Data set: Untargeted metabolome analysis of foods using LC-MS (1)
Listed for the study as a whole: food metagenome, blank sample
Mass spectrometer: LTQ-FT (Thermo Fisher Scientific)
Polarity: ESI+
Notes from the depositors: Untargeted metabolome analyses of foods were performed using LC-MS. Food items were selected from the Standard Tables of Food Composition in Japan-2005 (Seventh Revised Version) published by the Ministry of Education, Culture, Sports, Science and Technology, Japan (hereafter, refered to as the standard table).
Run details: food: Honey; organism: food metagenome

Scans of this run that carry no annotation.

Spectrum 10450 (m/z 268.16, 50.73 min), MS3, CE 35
212.039 : 10000
252.112 : 314

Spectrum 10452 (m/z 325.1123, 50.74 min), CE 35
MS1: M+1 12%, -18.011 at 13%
144.895 : 487
162.846 : 599
212.054 : 287
216.850 : 256
246.971 : 212
258.788 : 899
268.168 : 10000
269.180 : 2913
271.078 : 1506
288.285 : 930
288.977 : 4797
307.150 : 1110

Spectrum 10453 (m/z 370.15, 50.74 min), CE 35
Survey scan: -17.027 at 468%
162.801 : 1903
252.964 : 1484
258.126 : 1847
264.110 : 3093
267.228 : 1935
280.206 : 4082
281.205 : 3516
293.686 : 804
303.260 : 2252
307.305 : 10000
309.182 : 2544
312.335 : 2996
324.264 : 2561
325.296 : 1469
328.232 : 4062
330.810 : 2625
333.132 : 1467
334.008 : 637
335.319 : 3137
339.059 : 7534
351.337 : 3091

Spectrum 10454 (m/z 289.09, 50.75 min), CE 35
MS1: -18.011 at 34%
126.966 : 5605
162.919 : 898
171.103 : 629
190.966 : 637
195.136 : 317
199.055 : 1711
203.040 : 586
208.107 : 467
211.080 : 760
214.795 : 442
218.889 : 237
227.120 : 232
229.071 : 280
243.034 : 804
246.168 : 333
253.117 : 2751
259.279 : 559
271.092 : 10000
280.134 : 506

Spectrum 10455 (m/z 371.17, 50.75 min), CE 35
147.119 : 208
160.933 : 286
190.977 : 550
209.031 : 889
229.213 : 456
277.340 : 378
281.162 : 7505
309.383 : 368
311.152 : 596
325.257 : 214
335.032 : 671
353.230 : 10000
354.105 : 475

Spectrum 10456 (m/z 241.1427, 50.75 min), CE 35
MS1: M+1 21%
112.870 : 323
127.085 : 1274
136.968 : 529
140.994 : 742
152.973 : 502
157.014 : 438
159.090 : 514
165.011 : 411
167.028 : 1036
177.202 : 247
179.009 : 2438
180.998 : 273
185.032 : 929
195.139 : 316
196.979 : 6182
205.212 : 3760
223.087 : 10000

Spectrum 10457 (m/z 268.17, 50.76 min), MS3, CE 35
212.175 : 10000
252.079 : 629

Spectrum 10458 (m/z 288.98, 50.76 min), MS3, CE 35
96.862 : 5425
126.913 : 5049
163.131 : 3118
168.962 : 1514
209.982 : 3127
210.953 : 2664
243.496 : 5659
271.229 : 10000

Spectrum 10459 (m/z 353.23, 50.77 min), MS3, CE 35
86.978 : 4080
131.216 : 1043
189.123 : 1576
209.214 : 6187
224.976 : 1340
231.180 : 334
253.454 : 1057
277.140 : 934
293.409 : 2629
307.058 : 925
317.242 : 2168
322.865 : 831
325.444 : 1915
335.489 : 10000
351.216 : 575

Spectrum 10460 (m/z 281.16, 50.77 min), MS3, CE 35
191.089 : 268
209.051 : 1263
219.082 : 480
236.026 : 1169
272.132 : 10000

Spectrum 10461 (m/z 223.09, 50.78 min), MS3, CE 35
66.930 : 750
94.925 : 661
127.036 : 972
134.882 : 2756
137.152 : 3262
138.861 : 1315
147.092 : 1133
148.927 : 961
155.187 : 1096
163.171 : 2776
165.139 : 3733
167.167 : 1008
176.964 : 10000
179.169 : 995
187.233 : 1205
194.110 : 524
195.272 : 610
205.055 : 9199
208.208 : 422

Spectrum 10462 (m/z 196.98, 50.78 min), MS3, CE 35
112.930 : 624
127.009 : 1398
135.036 : 1285
137.092 : 4812
141.126 : 3801
150.883 : 463
178.974 : 10000

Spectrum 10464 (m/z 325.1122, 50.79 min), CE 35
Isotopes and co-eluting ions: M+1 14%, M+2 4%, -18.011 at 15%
144.837 : 525
162.992 : 521
199.022 : 251
211.051 : 275
216.821 : 356
235.186 : 551
237.205 : 258
240.217 : 238
247.047 : 337
253.041 : 674
258.895 : 1466
268.146 : 10000
269.229 : 4783
271.061 : 2433
288.772 : 9976
307.118 : 2125

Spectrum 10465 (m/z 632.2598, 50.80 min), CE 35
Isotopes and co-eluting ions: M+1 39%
452.389 : 1696
466.532 : 285
470.352 : 10000
494.133 : 251
541.914 : 330
615.486 : 265

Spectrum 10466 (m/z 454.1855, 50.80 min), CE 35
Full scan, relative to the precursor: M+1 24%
240.042 : 249
288.172 : 220
392.106 : 601
393.257 : 211
394.282 : 920
395.300 : 378
409.397 : 219
418.157 : 219
436.252 : 10000
437.225 : 5479
438.145 : 296

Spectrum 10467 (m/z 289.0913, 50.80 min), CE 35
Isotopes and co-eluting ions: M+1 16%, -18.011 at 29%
121.057 : 318
126.983 : 10000
138.964 : 201
144.968 : 219
189.113 : 553
193.036 : 554
200.172 : 753
207.115 : 230
211.001 : 396
215.187 : 1447
219.173 : 750
223.070 : 943
225.027 : 377
226.953 : 215
229.014 : 327
234.933 : 249
240.751 : 423
242.977 : 1239
253.132 : 2502
258.289 : 611
260.885 : 932
271.139 : 9082
280.144 : 1447

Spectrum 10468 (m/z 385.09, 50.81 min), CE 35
223.057 : 386
225.135 : 337
258.036 : 270
259.003 : 1394
265.251 : 853
277.022 : 6274
283.193 : 201
294.895 : 7627
297.172 : 467
325.017 : 6396
331.231 : 486
339.246 : 215
349.160 : 2549
355.227 : 412
361.299 : 580
366.358 : 1671
367.075 : 10000
367.680 : 213
376.377 : 411

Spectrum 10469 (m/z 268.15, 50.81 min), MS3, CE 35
212.091 : 10000
239.979 : 460
252.268 : 1113

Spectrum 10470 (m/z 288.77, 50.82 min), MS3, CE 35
253.097 : 10000

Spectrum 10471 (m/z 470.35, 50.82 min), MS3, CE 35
163.007 : 2113
220.148 : 10000
290.602 : 593
291.258 : 2347
308.365 : 8379
371.630 : 306
452.196 : 1372
453.393 : 2498

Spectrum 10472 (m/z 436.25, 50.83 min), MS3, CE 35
183.147 : 602
198.148 : 1047
201.976 : 557
226.180 : 3174
227.166 : 1759
239.394 : 610
246.256 : 535
249.502 : 383
261.139 : 307
262.723 : 215
276.439 : 588
283.329 : 221
284.171 : 493
300.054 : 230
308.379 : 433
309.292 : 397
326.382 : 756
336.670 : 591
344.164 : 361
346.229 : 1353
348.214 : 266
350.582 : 959
351.238 : 502
362.317 : 1185
364.410 : 1810
369.354 : 1666
374.420 : 1272
390.245 : 4824
391.412 : 946
392.426 : 10000
393.296 : 2142
394.162 : 2067
408.210 : 1792
409.224 : 475
418.492 : 1478
419.400 : 586

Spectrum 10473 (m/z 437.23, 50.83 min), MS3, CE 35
159.149 : 312
188.947 : 520
198.023 : 507
211.288 : 760
221.096 : 306
226.235 : 2732
227.018 : 2803
239.449 : 408
241.176 : 787
242.834 : 555
251.940 : 376
253.214 : 337
265.391 : 610
282.451 : 295
283.427 : 605
308.572 : 1017
309.309 : 1702
327.188 : 580
329.341 : 312
331.367 : 2031
335.246 : 423
344.135 : 309
345.283 : 847
350.268 : 953
351.130 : 3042
356.392 : 426
364.998 : 1553
375.459 : 1167
377.438 : 522
391.302 : 2539
392.012 : 681
393.371 : 10000
394.236 : 326
395.283 : 4050
409.444 : 853
419.333 : 5776

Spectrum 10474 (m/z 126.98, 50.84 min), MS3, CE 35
108.927 : 10000

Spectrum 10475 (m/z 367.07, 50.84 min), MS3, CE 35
215.046 : 307
230.324 : 696
235.985 : 1561
259.364 : 2856
277.079 : 1095
279.284 : 638
282.927 : 452
297.561 : 1530
307.063 : 2162
313.145 : 442
318.953 : 1111
331.323 : 301
336.464 : 1819
337.136 : 1008
348.364 : 2383
349.201 : 10000

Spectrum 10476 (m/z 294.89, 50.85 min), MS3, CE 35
140.900 : 928
223.425 : 1903
265.200 : 10000
276.907 : 8730

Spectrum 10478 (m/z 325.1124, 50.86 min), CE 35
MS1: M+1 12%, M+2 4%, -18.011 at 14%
127.000 : 251
144.991 : 633
162.923 : 1841
192.861 : 319
217.113 : 404
223.111 : 224
228.870 : 217
235.226 : 256
242.997 : 209
247.105 : 216
253.104 : 690
258.816 : 1704
261.004 : 206
267.021 : 271
268.113 : 10000
269.200 : 5674
271.081 : 3254
279.179 : 231
289.035 : 8735
307.125 : 2391

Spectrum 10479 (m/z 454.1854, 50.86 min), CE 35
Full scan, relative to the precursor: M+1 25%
240.015 : 424
350.281 : 224
392.400 : 912
394.288 : 1298
395.334 : 368
436.255 : 10000
437.235 : 6860
438.247 : 319

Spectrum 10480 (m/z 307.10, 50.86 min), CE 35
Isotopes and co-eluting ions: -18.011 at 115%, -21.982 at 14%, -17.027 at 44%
127.027 : 346
131.043 : 288
144.941 : 3452
155.820 : 647
162.951 : 852
171.051 : 288
173.157 : 241
202.929 : 310
209.191 : 209
217.100 : 447
226.857 : 1161
228.893 : 692
235.110 : 419
241.208 : 211
242.984 : 256
253.162 : 586
258.753 : 449
261.063 : 1066
270.970 : 2893
271.765 : 314
289.042 : 10000
290.167 : 613

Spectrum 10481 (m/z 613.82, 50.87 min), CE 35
178.110 : 746
204.242 : 666
282.981 : 2793
343.230 : 439
353.227 : 688
403.221 : 2520
404.229 : 518
410.941 : 506
434.013 : 586
450.283 : 867
451.305 : 825
468.322 : 1793
469.242 : 731
507.221 : 1278
509.465 : 994
514.872 : 2080
542.593 : 546
553.280 : 2263
567.879 : 762
569.010 : 1373
570.555 : 595
577.541 : 635
578.393 : 825
583.029 : 1355
592.856 : 1370
594.480 : 2610
595.212 : 10000
596.401 : 1066
597.376 : 1154

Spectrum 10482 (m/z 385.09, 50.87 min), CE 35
181.199 : 250
185.137 : 208
187.215 : 215
223.153 : 410
239.285 : 450
259.224 : 1213
264.958 : 861
276.957 : 4487
288.102 : 239
294.961 : 8281
300.117 : 204
307.067 : 379
313.214 : 249
319.159 : 233
323.360 : 294
325.052 : 7319
336.930 : 255
349.082 : 2407
354.392 : 228
357.295 : 363
366.453 : 924
367.118 : 10000

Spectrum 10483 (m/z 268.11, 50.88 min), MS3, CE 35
109.003 : 210
208.562 : 412
212.151 : 10000

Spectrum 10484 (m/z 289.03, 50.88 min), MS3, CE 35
98.767 : 906
135.031 : 646
253.000 : 829
259.496 : 1968
271.123 : 10000

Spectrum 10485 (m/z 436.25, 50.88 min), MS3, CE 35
155.148 : 213
194.153 : 314
196.119 : 280
198.012 : 874
211.257 : 224
224.040 : 404
226.130 : 2776
227.176 : 628
240.180 : 490
248.381 : 229
266.208 : 443
272.350 : 267
280.186 : 267
282.196 : 1274
318.503 : 226
326.185 : 405
327.962 : 419
346.325 : 533
350.305 : 1757
351.245 : 248
356.315 : 451
362.431 : 868
363.282 : 223
364.283 : 1290
365.524 : 362
372.333 : 421
374.286 : 1240
390.346 : 3708
391.416 : 1444
392.271 : 10000
393.398 : 2434
394.321 : 2081
400.262 : 662
408.158 : 1943
418.223 : 1409
419.412 : 285

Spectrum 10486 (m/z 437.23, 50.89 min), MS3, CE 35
157.000 : 376
181.119 : 1051
184.181 : 782
195.976 : 228
226.068 : 1685
227.179 : 2250
239.274 : 333
253.272 : 254
262.143 : 791
264.763 : 877
306.150 : 1124
323.313 : 360
331.512 : 870
347.521 : 1034
351.299 : 1971
359.216 : 550
365.286 : 728
366.450 : 491
369.334 : 309
373.389 : 583
375.314 : 344
390.297 : 2786
391.257 : 2161
392.646 : 4067
393.352 : 10000
395.497 : 2197
407.487 : 563
409.179 : 1066
418.922 : 307
419.579 : 545

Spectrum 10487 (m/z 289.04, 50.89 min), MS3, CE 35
98.765 : 448
109.049 : 476
127.008 : 726
131.293 : 723
144.883 : 1840
179.101 : 559
182.849 : 1097
199.253 : 1652
211.315 : 966
217.429 : 645
220.933 : 1010
225.037 : 494
229.107 : 307
231.293 : 902
243.140 : 1802
247.091 : 1096
252.844 : 876
259.413 : 551
261.145 : 2747
269.207 : 2561
271.013 : 10000
274.250 : 382

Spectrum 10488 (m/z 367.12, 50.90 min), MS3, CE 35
209.034 : 750
283.053 : 585
289.301 : 640
291.312 : 404
307.086 : 352
309.469 : 678
313.099 : 424
331.227 : 536
337.065 : 666
339.138 : 1151
349.162 : 10000

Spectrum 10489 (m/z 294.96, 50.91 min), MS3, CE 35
187.174 : 1124
258.148 : 6865
264.980 : 4907
276.921 : 10000

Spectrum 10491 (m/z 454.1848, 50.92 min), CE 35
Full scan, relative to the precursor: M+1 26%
374.354 : 209
392.248 : 684
394.341 : 608
418.333 : 213
436.301 : 10000
437.240 : 597

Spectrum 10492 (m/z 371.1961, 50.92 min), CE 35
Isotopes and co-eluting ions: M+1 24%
281.154 : 245
298.267 : 1479
325.289 : 1042
353.311 : 1697
354.270 : 10000

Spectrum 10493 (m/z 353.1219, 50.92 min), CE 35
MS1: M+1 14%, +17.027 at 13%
132.873 : 436
161.000 : 10000
165.152 : 749
225.252 : 404
233.194 : 1030
240.262 : 572
265.273 : 492
307.168 : 930
309.276 : 402
310.990 : 891
317.352 : 1152
335.292 : 4172
